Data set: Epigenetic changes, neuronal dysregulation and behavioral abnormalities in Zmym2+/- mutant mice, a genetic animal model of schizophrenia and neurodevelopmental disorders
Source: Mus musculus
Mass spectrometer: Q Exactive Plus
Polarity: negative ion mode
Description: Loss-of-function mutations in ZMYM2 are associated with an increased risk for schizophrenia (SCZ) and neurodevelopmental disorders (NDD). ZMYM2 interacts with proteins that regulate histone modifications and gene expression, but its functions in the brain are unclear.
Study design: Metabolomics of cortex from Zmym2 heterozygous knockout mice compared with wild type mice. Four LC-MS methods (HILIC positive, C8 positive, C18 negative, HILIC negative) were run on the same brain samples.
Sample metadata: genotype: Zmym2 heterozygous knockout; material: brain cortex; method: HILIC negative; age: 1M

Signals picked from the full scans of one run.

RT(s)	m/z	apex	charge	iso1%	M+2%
603	76.970	1.2e6	-	-	-
604	96.976	1.9e5	-	-	-
604	94.981	1.5e6	-	-	-
605	136.937	1.9e5	-	-	-
605	76.970	1.5e6	-	-	-
605	96.976	1.9e5	-	-	-
606	89.024	1.3e6	-	-	-
606	130.087	1.9e5	-	-	-
606	172.951	1.7e5	-	-	-
606	76.970	1.4e6	-	-	-
606	136.937	2.2e5	-	-	-
606	172.951	1.5e5	-	-	-
607	94.981	1.5e6	-	-	-
607	89.024	1.2e6	-	-	-
607	96.970	2.2e5	-	-	-
608	122.976	5.2e5	-	-	-
609	78.959	2.7e5	-	-	-
609	96.977	1.4e5	-	-	-
609	122.976	4.8e5	-	-	-
610	172.952	1.5e5	-	-	-
610	154.941	1.3e5	-	-	-
610	76.970	1.5e6	-	-	-
610	136.937	2.1e5	-	-	-
611	89.024	1.2e6	-	-	-
611	122.976	5.2e5	-	-	-
611	96.960	2.4e5	-	-	-
611	140.986	1.8e5	-	-	-
611	172.950	1.6e5	-	-	-
612	78.959	2.7e5	-	-	-
613	96.960	2.5e5	-	-	-
613	96.970	1.9e5	-	-	-
614	89.024	1.3e6	-	-	-
614	130.087	1.9e5	-	-	-
614	78.959	2.7e5	-	-	-
614	96.960	2.3e5	-	-	-
615	76.970	1.4e6	-	-	-
615	89.024	1.0e6	-	-	-
615	73.029	2.6e5	-	-	-
615	122.976	5.1e5	-	-	-
616	121.030	1.3e5	-	-	-
616	89.024	1.3e6	-	-	-
617	96.970	2.0e5	-	-	-
617	78.959	2.8e5	-	-	-
617	136.937	2.2e5	-	-	-
617	140.986	2.1e5	-	-	-
617	172.951	1.6e5	-	-	-
617	172.952	1.5e5	-	-	-
617	89.024	1.2e6	-	-	-
618	130.087	2.0e5	1	9	-
618	78.959	2.6e5	-	-	-
618	73.030	2.5e5	-	-	-
619	96.970	2.0e5	-	-	-
619	94.981	1.5e6	-	-	-
619	442.018	1.2e5	-	-	-
619	156.944	1.2e6	-	-	-
620	172.950	1.7e5	-	-	-
620	89.024	1.2e6	-	-	-
621	122.976	5.4e5	1	3	-
621	76.970	1.5e6	-	-	-
621	89.024	1.3e6	-	-	-
621	130.087	1.8e5	-	-	-
621	96.976	1.7e5	-	-	-
621	78.959	2.8e5	-	-	-
621	96.960	2.7e5	-	-	-
622	136.937	2.3e5	-	-	-
622	140.986	1.9e5	-	-	-
622	172.952	1.6e5	-	-	-
624	73.030	2.5e5	-	-	-
625	94.981	1.4e6	-	-	-
625	78.959	2.5e5	-	-	-
625	96.970	1.9e5	-	-	-
626	89.024	1.3e6	-	-	-
626	94.981	1.5e6	-	-	-
626	76.970	1.4e6	-	-	-
627	96.970	2.0e5	-	-	-
627	122.976	5.3e5	-	-	-
627	78.959	2.5e5	-	-	-
627	140.986	2.0e5	-	-	-
627	96.976	1.9e5	-	-	-
627	130.087	1.7e5	-	-	-
628	96.960	2.8e5	-	-	-
628	73.030	2.5e5	-	-	-
628	136.937	2.2e5	-	-	-
629	78.959	2.6e5	-	-	-
629	172.951	1.9e5	-	-	-
629	154.941	1.3e5	-	-	-
629	121.030	1.3e5	-	-	-
630	136.937	2.4e5	-	-	-
630	122.976	4.7e5	-	-	-
630	96.970	2.0e5	-	-	-
631	136.937	2.4e5	-	-	-
631	89.024	1.2e6	-	-	-
632	78.959	2.4e5	-	-	-
632	154.954	1.3e5	-	-	-
633	130.087	1.9e5	-	-	-
633	89.024	1.2e6	-	-	-
634	122.976	5.1e5	-	-	-
634	172.951	1.8e5	-	-	-
635	96.977	1.7e5	-	-	-
635	154.942	1.3e5	-	-	-
